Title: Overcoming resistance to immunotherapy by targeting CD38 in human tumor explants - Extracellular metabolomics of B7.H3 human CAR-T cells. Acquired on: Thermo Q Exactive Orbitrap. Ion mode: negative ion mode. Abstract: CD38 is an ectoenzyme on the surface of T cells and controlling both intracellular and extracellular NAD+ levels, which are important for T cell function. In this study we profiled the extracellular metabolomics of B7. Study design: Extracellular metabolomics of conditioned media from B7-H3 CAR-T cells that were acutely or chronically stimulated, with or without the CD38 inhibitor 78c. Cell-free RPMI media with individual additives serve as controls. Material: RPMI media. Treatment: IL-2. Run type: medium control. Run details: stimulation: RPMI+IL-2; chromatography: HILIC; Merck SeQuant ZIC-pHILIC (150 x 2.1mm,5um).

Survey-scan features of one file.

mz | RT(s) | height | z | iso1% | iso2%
292.891 | 52 | 2.7e5 | - | - | -
100.985 | 55 | 9.7e5 | - | - | -
100.985 | 66 | 1.0e6 | - | - | -
100.985 | 77 | 1.0e6 | - | - | -
132.056 | 78 | 4.1e5 | - | - | -
137.940 | 80 | 1.5e6 | - | - | -
100.985 | 84 | 1.1e6 | - | - | -
184.937 | 85 | 2.6e5 | - | - | -
107.036 | 94 | 2.3e6 | - | - | -
109.040 | 94 | 8.4e5 | - | - | -
131.036 | 94 | 7.1e5 | - | - | -
132.056 | 94 | 6.3e5 | - | - | -
122.036 | 94 | 6.3e5 | - | - | -
134.036 | 94 | 6.2e5 | - | - | -
232.924 | 94 | 5.9e5 | - | - | -
108.020 | 94 | 5.9e5 | - | - | -
136.051 | 94 | 5.4e5 | - | - | -
175.062 | 94 | 3.5e5 | - | - | -
111.020 | 94 | 3.1e5 | - | - | -
82.041 | 94 | 2.9e5 | - | - | -
95.025 | 94 | 2.8e5 | - | - | -
90.009 | 94 | 2.5e5 | - | - | -
150.030 | 94 | 2.4e5 | - | - | -
110.036 | 94 | 2.4e5 | - | - | -
287.142 | 95 | 1.7e6 | - | - | -
100.985 | 95 | 1.1e6 | - | - | -
157.052 | 95 | 3.1e5 | - | - | -
272.118 | 96 | 1.8e6 | - | - | -
489.276 | 96 | 5.0e5 | - | - | -
868.573 | 96 | 3.7e5 | - | - | -
915.601 | 96 | 2.8e5 | - | - | -
846.589 | 97 | 3.7e5 | 1 | 49 | -
239.148 | 97 | 3.6e5 | - | - | -
820.572 | 98 | 8.1e5 | - | - | -
441.252 | 98 | 7.8e5 | - | - | -
697.293 | 98 | 5.5e5 | 1 | 47 | -
655.422 | 98 | 4.0e5 | 1 | 49 | -
569.243 | 98 | 3.5e5 | - | - | -
894.588 | 98 | 3.2e5 | - | - | -
896.603 | 98 | 2.4e5 | - | - | -
274.123 | 99 | 1.7e6 | 2 | 29 | -
283.247 | 99 | 1.0e6 | - | - | -
266.118 | 99 | 1.0e6 | 2 | 33 | -
311.295 | 99 | 9.3e5 | - | - | -
485.280 | 99 | 8.8e5 | 1 | 26 | -
283.250 | 99 | 8.1e5 | - | - | -
272.620 | 99 | 7.3e5 | - | - | -
467.304 | 99 | 6.1e5 | - | - | -
870.588 | 99 | 4.8e5 | 1 | 42 | -
457.225 | 99 | 4.7e5 | - | - | -
258.103 | 99 | 4.2e5 | - | - | -
411.241 | 99 | 4.1e5 | - | - | -
473.281 | 99 | 4.1e5 | - | - | -
479.304 | 99 | 3.8e5 | - | - | -
431.337 | 99 | 3.6e5 | - | - | -
499.148 | 99 | 3.1e5 | - | - | -
479.284 | 99 | 2.7e5 | - | - | -
397.226 | 100 | 1.8e6 | 1 | 20 | -
280.134 | 100 | 1.5e6 | - | - | -
465.288 | 100 | 1.3e6 | 1 | 26 | -
323.189 | 100 | 1.0e6 | - | - | -
421.226 | 100 | 9.7e5 | 1 | 31 | -
367.215 | 100 | 7.1e5 | - | - | -
763.563 | 100 | 6.8e5 | - | - | -
547.260 | 100 | 6.5e5 | - | - | -
848.604 | 100 | 3.5e5 | - | - | -
393.277 | 100 | 3.5e5 | - | - | -
258.121 | 100 | 3.3e5 | - | - | -
437.256 | 100 | 3.3e5 | - | - | -
411.093 | 100 | 3.3e5 | - | - | -
93.009 | 100 | 3.1e5 | - | - | -
337.204 | 100 | 3.1e5 | - | - | -
761.548 | 100 | 2.8e5 | - | - | -
297.046 | 100 | 2.8e5 | - | - | -
529.304 | 100 | 2.6e5 | - | - | -
281.132 | 100 | 2.4e5 | - | - | -
269.248 | 102 | 1.2e6 | 1 | 13 | -
281.124 | 102 | 1.0e6 | - | - | -
435.957 | 102 | 8.5e5 | - | - | -
451.272 | 102 | 7.8e5 | 1 | 25 | -
313.077 | 102 | 7.7e5 | - | - | -
183.011 | 102 | 6.7e5 | - | - | -
403.306 | 102 | 6.3e5 | - | - | -
485.133 | 102 | 5.0e5 | - | - | -
821.576 | 102 | 4.8e5 | - | - | -
671.143 | 102 | 4.3e5 | - | - | -
329.269 | 102 | 4.1e5 | - | - | -
287.643 | 102 | 4.1e5 | - | - | -
357.300 | 102 | 4.0e5 | - | - | -
221.085 | 102 | 3.8e5 | - | - | -
395.150 | 102 | 3.1e5 | - | - | -
373.276 | 102 | 2.9e5 | - | - | -
222.092 | 102 | 2.8e5 | - | - | -
895.591 | 102 | 2.5e5 | - | - | -
259.110 | 103 | 2.6e6 | 2 | 30 | -
329.248 | 103 | 1.1e6 | 1 | 28 | -
225.132 | 103 | 7.0e5 | - | - | -
388.155 | 103 | 6.9e5 | - | - | -
429.194 | 103 | 6.2e5 | 1 | 33 | -
347.280 | 103 | 4.6e5 | - | - | -
471.117 | 103 | 4.0e5 | - | - | -
79.957 | 103 | 3.7e5 | - | - | -
451.253 | 103 | 3.2e5 | - | - | -
463.224 | 103 | 3.2e5 | - | - | -
337.145 | 103 | 3.0e5 | - | - | -
260.108 | 103 | 2.9e5 | - | - | -
381.231 | 103 | 2.8e5 | - | - | -
286.134 | 103 | 2.8e5 | - | - | -
374.244 | 104 | 2.3e6 | 1 | 26 | -
279.232 | 104 | 1.7e6 | 1 | 23 | -
309.152 | 104 | 1.6e6 | 1 | 21 | 43
323.168 | 104 | 8.6e5 | 1 | 19 | 41
305.248 | 104 | 7.9e5 | - | - | -
341.178 | 104 | 3.6e5 | - | - | -
267.107 | 104 | 3.5e5 | - | - | -
764.567 | 104 | 3.4e5 | - | - | -
686.422 | 104 | 3.1e5 | - | - | -
339.163 | 104 | 2.9e5 | - | - | -
370.128 | 104 | 2.8e5 | - | - | -
123.902 | 104 | 2.4e5 | - | - | -
672.405 | 104 | 2.4e5 | - | - | -
283.137 | 105 | 1.5e6 | 1 | 21 | -
283.110 | 105 | 1.4e6 | 1 | 21 | -
295.137 | 105 | 1.3e6 | 1 | 21 | 39
280.116 | 105 | 5.1e5 | - | - | -
239.139 | 105 | 4.4e5 | - | - | -
267.232 | 105 | 3.7e5 | - | - | -
381.134 | 105 | 3.6e5 | - | - | -
205.159 | 105 | 3.2e5 | - | - | -
133.066 | 105 | 3.1e5 | - | - | -
369.979 | 105 | 2.9e5 | - | - | -
229.082 | 105 | 2.6e5 | - | - | -
269.121 | 105 | 2.5e5 | - | - | -
255.186 | 105 | 2.4e5 | - | - | -
321.243 | 105 | 2.4e5 | - | - | -
106.041 | 106 | 2.4e6 | - | - | -
407.164 | 106 | 2.4e6 | 1 | 21 | -
253.217 | 106 | 1.8e6 | 1 | 19 | -
297.243 | 106 | 1.6e6 | 1 | 28 | -
293.644 | 106 | 1.3e6 | 2 | 29 | -
132.056 | 106 | 1.2e6 | - | - | -
279.123 | 106 | 1.1e6 | - | - | -
379.215 | 106 | 1.0e6 | - | - | -
361.238 | 106 | 9.9e5 | 1 | 28 | -
121.052 | 106 | 9.6e5 | - | - | -
145.052 | 106 | 9.5e5 | - | - | -
343.227 | 106 | 9.4e5 | 1 | 29 | -
301.216 | 106 | 9.0e5 | 1 | 34 | -
163.062 | 106 | 8.3e5 | - | - | -
327.163 | 106 | 7.7e5 | - | - | -
232.924 | 106 | 7.6e5 | - | - | -
148.051 | 106 | 7.4e5 | - | - | -
171.067 | 106 | 6.0e5 | - | - | -
241.217 | 106 | 5.4e5 | - | - | -
280.951 | 106 | 5.0e5 | - | - | -
482.174 | 106 | 4.8e5 | - | - | -
345.243 | 106 | 4.7e5 | - | - | -
118.041 | 106 | 4.4e5 | - | - | -
385.178 | 106 | 4.2e5 | - | - | -
133.052 | 106 | 4.2e5 | - | - | -
297.116 | 106 | 3.9e5 | - | - | -
313.148 | 106 | 3.9e5 | - | - | -
295.227 | 106 | 3.6e5 | - | - | -
311.132 | 106 | 3.5e5 | - | - | -
196.111 | 106 | 3.2e5 | - | - | -
283.101 | 106 | 3.0e5 | - | - | -
281.625 | 106 | 2.9e5 | - | - | -
269.131 | 106 | 2.6e5 | - | - | -
283.228 | 106 | 2.6e5 | - | - | -
329.186 | 106 | 2.6e5 | - | - | -
349.111 | 106 | 2.6e5 | - | - | -
351.160 | 106 | 2.5e5 | - | - | -
227.201 | 107 | 2.3e6 | 1 | 18 | -
269.211 | 107 | 1.6e6 | 1 | 20 | -
359.222 | 107 | 1.4e6 | 1 | 20 | -
337.053 | 107 | 1.1e6 | - | - | -
277.144 | 107 | 1.0e6 | 1 | 16 | -
189.104 | 107 | 8.2e5 | - | - | -
257.175 | 107 | 7.2e5 | - | - | -
325.147 | 107 | 3.6e5 | - | - | -
343.285 | 107 | 3.6e5 | - | - | -
399.220 | 107 | 3.4e5 | - | - | -
269.085 | 107 | 3.2e5 | - | - | -
207.069 | 107 | 3.0e5 | - | - | -
329.671 | 107 | 2.9e5 | - | - | -
239.059 | 109 | 2.6e6 | - | - | -
335.222 | 109 | 9.9e5 | 1 | 24 | -
109.040 | 109 | 6.8e5 | - | - | -
483.251 | 109 | 6.8e5 | - | - | -
319.227 | 109 | 6.3e5 | 1 | 29 | -
311.222 | 109 | 5.8e5 | - | - | -
239.129 | 109 | 4.2e5 | - | - | -
337.238 | 109 | 3.8e5 | - | - | -
255.069 | 109 | 3.6e5 | - | - | -
251.201 | 109 | 3.3e5 | - | - | -
96.969 | 109 | 2.7e5 | - | - | -
188.096 | 109 | 2.6e5 | - | - | -
584.356 | 110 | 1.6e6 | 1 | 29 | -
223.028 | 110 | 1.2e6 | - | - | -
231.069 | 110 | 1.1e6 | - | - | -
271.227 | 110 | 9.4e5 | - | - | -
482.294 | 110 | 7.4e5 | - | - | -
280.621 | 110 | 5.9e5 | - | - | -
221.154 | 110 | 3.9e5 | - | - | -
240.058 | 110 | 3.1e5 | - | - | -
225.185 | 110 | 2.5e5 | - | - | -
380.218 | 110 | 2.4e5 | - | - | -
481.235 | 111 | 1.2e6 | - | - | -
353.048 | 111 | 8.7e5 | 1 | 24 | -
377.233 | 111 | 7.3e5 | - | - | -
236.105 | 111 | 5.5e5 | - | - | -
299.258 | 111 | 5.0e5 | - | - | -
134.894 | 111 | 4.4e5 | - | - | -
377.200 | 111 | 3.9e5 | - | - | -
243.196 | 111 | 2.6e5 | - | - | -
365.200 | 111 | 2.6e5 | - | - | -
373.201 | 111 | 2.4e5 | - | - | -
182.096 | 111 | 2.4e5 | - | - | -
286.636 | 111 | 2.4e5 | - | - | -
199.170 | 112 | 2.3e6 | 1 | 13 | -
257.048 | 112 | 2.1e6 | 1 | 11 | -
582.341 | 112 | 1.4e6 | 1 | 30 | -
216.124 | 112 | 1.1e6 | - | - | -
351.127 | 112 | 9.4e5 | 1 | 24 | -
433.235 | 112 | 9.0e5 | - | - | -
185.154 | 112 | 8.5e5 | - | - | -
285.043 | 112 | 7.2e5 | - | - | -
375.217 | 112 | 5.2e5 | 1 | 23 | -
459.251 | 112 | 4.3e5 | - | - | -
381.080 | 112 | 4.0e5 | - | - | -
371.015 | 112 | 3.7e5 | - | - | -
245.048 | 112 | 3.7e5 | - | - | -
437.267 | 112 | 3.6e5 | - | - | -
269.139 | 112 | 3.5e5 | - | - | -
333.206 | 112 | 3.0e5 | - | - | -
139.938 | 112 | 2.9e5 | - | - | -
271.027 | 112 | 2.9e5 | - | - | -
349.203 | 112 | 2.4e5 | - | - | -
435.251 | 113 | 2.0e6 | 1 | 30 | -
407.220 | 113 | 1.5e6 | 1 | 19 | -
272.124 | 113 | 1.5e6 | 2 | 22 | -
409.236 | 113 | 9.4e5 | - | - | -
329.169 | 113 | 8.2e5 | - | - | -
263.004 | 113 | 5.9e5 | - | - | -
401.087 | 113 | 5.1e5 | - | - | -
274.047 | 113 | 4.2e5 | - | - | -
328.161 | 113 | 3.3e5 | - | - | -
283.074 | 113 | 3.2e5 | - | - | -
556.325 | 114 | 2.3e6 | 1 | 29 | -
457.235 | 114 | 2.0e6 | 1 | 27 | -
353.233 | 114 | 8.7e5 | 1 | 22 | -
501.215 | 114 | 7.7e5 | - | - | -
604.327 | 114 | 6.0e5 | 1 | 26 | -
455.219 | 114 | 5.9e5 | - | - | -
554.310 | 114 | 5.1e5 | - | - | -
241.054 | 114 | 4.0e5 | - | - | -
175.088 | 114 | 3.9e5 | - | - | -
169.123 | 114 | 3.5e5 | - | - | -
294.652 | 114 | 3.1e5 | - | - | -
330.236 | 114 | 2.3e5 | - | - | -
231.033 | 115 | 2.5e6 | - | - | -
181.054 | 115 | 2.3e6 | - | - | -
283.191 | 115 | 4.6e5 | - | - | -
317.060 | 115 | 4.5e5 | - | - | -
223.133 | 115 | 2.9e5 | - | - | -
213.022 | 117 | 2.4e6 | - | - | -
645.268 | 117 | 1.8e6 | 1 | 47 | -
290.996 | 117 | 1.2e6 | - | - | -
396.087 | 117 | 8.5e5 | - | - | -
185.118 | 117 | 7.1e5 | - | - | -
279.629 | 117 | 6.8e5 | - | - | -
347.107 | 117 | 6.8e5 | - | - | -
149.009 | 117 | 4.7e5 | - | - | -
483.168 | 118 | 2.4e6 | - | - | -
329.233 | 118 | 1.5e6 | - | - | -
631.253 | 118 | 1.3e6 | - | - | -
385.074 | 118 | 1.2e6 | - | - | -
434.018 | 118 | 1.1e6 | - | - | -
273.132 | 118 | 9.1e5 | - | - | -
433.047 | 118 | 7.1e5 | - | - | -
191.976 | 119 | 2.2e6 | - | - | -
227.038 | 119 | 1.4e6 | - | - | -
659.284 | 119 | 9.5e5 | - | - | -
395.066 | 119 | 6.9e5 | - | - | -
91.740 | 119 | 4.3e5 | - | - | -
83.274 | 120 | 2.4e6 | - | - | -
249.031 | 120 | 2.2e6 | - | - | -
74.005 | 120 | 2.1e6 | - | - | -
174.056 | 120 | 1.9e6 | - | - | -
281.560 | 120 | 1.2e6 | - | - | -
705.147 | 120 | 1.0e6 | - | - | -
195.905 | 120 | 9.0e5 | - | - | -
96.977 | 120 | 8.4e5 | - | - | -
72.999 | 120 | 8.3e5 | - | - | -
99.986 | 120 | 7.9e5 | - | - | -
369.068 | 120 | 7.8e5 | - | - | -
72.277 | 120 | 5.6e5 | - | - | -
85.029 | 120 | 3.5e5 | - | - | -
149.043 | 121 | 2.2e6 | - | - | -
74.246 | 121 | 1.8e6 | - | - | -
74.245 | 121 | 1.1e6 | - | - | -
290.082 | 121 | 7.9e5 | - | - | -
329.648 | 121 | 6.8e5 | - | - | -
373.084 | 121 | 6.2e5 | - | - | -
416.021 | 121 | 5.8e5 | - | - | -
74.356 | 121 | 4.8e5 | - | - | -
174.038 | 122 | 1.8e6 | - | - | -
228.126 | 122 | 1.7e6 | - | - | -
151.040 | 122 | 7.9e5 | - | - | -
167.038 | 122 | 6.9e5 | - | - | -
71.991 | 122 | 5.9e5 | - | - | -
158.028 | 123 | 1.7e6 | - | - | -
229.017 | 123 | 1.1e6 | - | - | -
544.178 | 123 | 4.7e5 | - | - | -
349.085 | 125 | 1.8e6 | - | - | -
287.085 | 125 | 1.6e6 | - | - | -
507.055 | 125 | 1.4e6 | - | - | -
155.107 | 125 | 1.2e6 | - | - | -
782.408 | 125 | 6.8e5 | - | - | -
190.033 | 126 | 1.8e6 | - | - | -
242.175 | 126 | 1.4e6 | - | - | -
208.043 | 126 | 1.0e6 | - | - | -
365.215 | 126 | 9.3e5 | - | - | -
233.092 | 126 | 9.2e5 | - | - | -
329.093 | 126 | 8.2e5 | - | - | -
140.071 | 126 | 4.7e5 | - | - | -
185.097 | 127 | 2.2e6 | - | - | -
76.970 | 127 | 1.5e6 | - | - | -
521.104 | 127 | 1.5e6 | - | - | -
144.111 | 127 | 9.9e5 | - | - | -
341.281 | 127 | 9.3e5 | - | - | -
107.050 | 128 | 2.6e6 | - | - | -
514.283 | 128 | 2.3e6 | 1 | 29 | -
347.243 | 128 | 1.7e6 | - | - | -
495.125 | 128 | 9.9e5 | - | - | -
170.073 | 128 | 6.2e5 | - | - | -
261.106 | 128 | 5.5e5 | - | - | -
80.965 | 128 | 4.4e5 | - | - | -
339.101 | 128 | 3.4e5 | - | - | -
209.129 | 128 | 3.3e5 | - | - | -
447.311 | 128 | 3.3e5 | - | - | -
102.056 | 128 | 2.9e5 | - | - | -
106.041 | 129 | 2.5e6 | - | - | -
319.075 | 129 | 1.4e6 | - | - | -
188.006 | 129 | 8.4e5 | - | - | -
145.052 | 129 | 7.2e5 | - | - | -
319.228 | 129 | 6.3e5 | - | - | -
263.627 | 129 | 6.0e5 | - | - | -
142.100 | 129 | 5.3e5 | - | - | -
285.206 | 129 | 5.0e5 | - | - | -
317.211 | 129 | 4.5e5 | - | - | -
264.984 | 129 | 3.5e5 | - | - | -
173.118 | 129 | 3.5e5 | - | - | -
301.120 | 130 | 1.4e6 | - | - | -
115.076 | 130 | 1.3e6 | - | - | -
171.102 | 130 | 1.2e6 | - | - | -
141.092 | 130 | 8.1e5 | - | - | -
159.102 | 130 | 6.6e5 | - | - | -
242.012 | 130 | 6.3e5 | - | - | -
190.050 | 130 | 6.1e5 | - | - | -
221.154 | 130 | 5.1e5 | - | - | -
200.986 | 130 | 5.1e5 | - | - | -
111.045 | 130 | 4.2e5 | - | - | -
127.076 | 130 | 3.8e5 | - | - | -
262.620 | 130 | 3.7e5 | - | - | -
285.125 | 130 | 3.5e5 | - | - | -
183.102 | 130 | 3.5e5 | - | - | -
291.134 | 130 | 3.3e5 | - | - | -
464.301 | 131 | 2.4e6 | 1 | 25 | -
297.134 | 131 | 2.3e6 | 1 | 21 | -
245.129 | 131 | 1.6e6 | 1 | 13 | -
538.131 | 131 | 1.5e6 | 1 | 20 | -
487.121 | 131 | 1.2e6 | - | - | -
255.630 | 131 | 8.6e5 | 2 | 36 | -
464.185 | 131 | 6.8e5 | - | - | -
231.589 | 131 | 6.3e5 | - | - | -
151.007 | 131 | 6.2e5 | - | - | -
461.142 | 131 | 5.7e5 | - | - | -
203.557 | 131 | 5.6e5 | - | - | -
273.170 | 131 | 5.5e5 | - | - | -
386.208 | 131 | 5.0e5 | - | - | -
157.087 | 131 | 4.9e5 | - | - | -
684.219 | 131 | 4.8e5 | - | - | -
381.210 | 131 | 4.8e5 | - | - | -
537.099 | 131 | 4.5e5 | - | - | -
512.268 | 131 | 4.2e5 | - | - | -
503.116 | 131 | 4.1e5 | - | - | -
283.191 | 131 | 3.9e5 | - | - | -
238.127 | 131 | 3.7e5 | - | - | -
232.624 | 131 | 3.5e5 | - | - | -
418.041 | 131 | 3.3e5 | - | - | -
415.066 | 131 | 3.3e5 | - | - | -
163.076 | 131 | 3.2e5 | - | - | -
178.051 | 131 | 3.1e5 | - | - | -
145.087 | 131 | 3.1e5 | - | - | -
154.087 | 131 | 3.0e5 | - | - | -
313.119 | 131 | 2.6e5 | - | - | -
230.012 | 131 | 2.6e5 | - | - | -
337.086 | 131 | 2.6e5 | - | - | -
504.147 | 133 | 1.9e6 | 1 | 18 | -
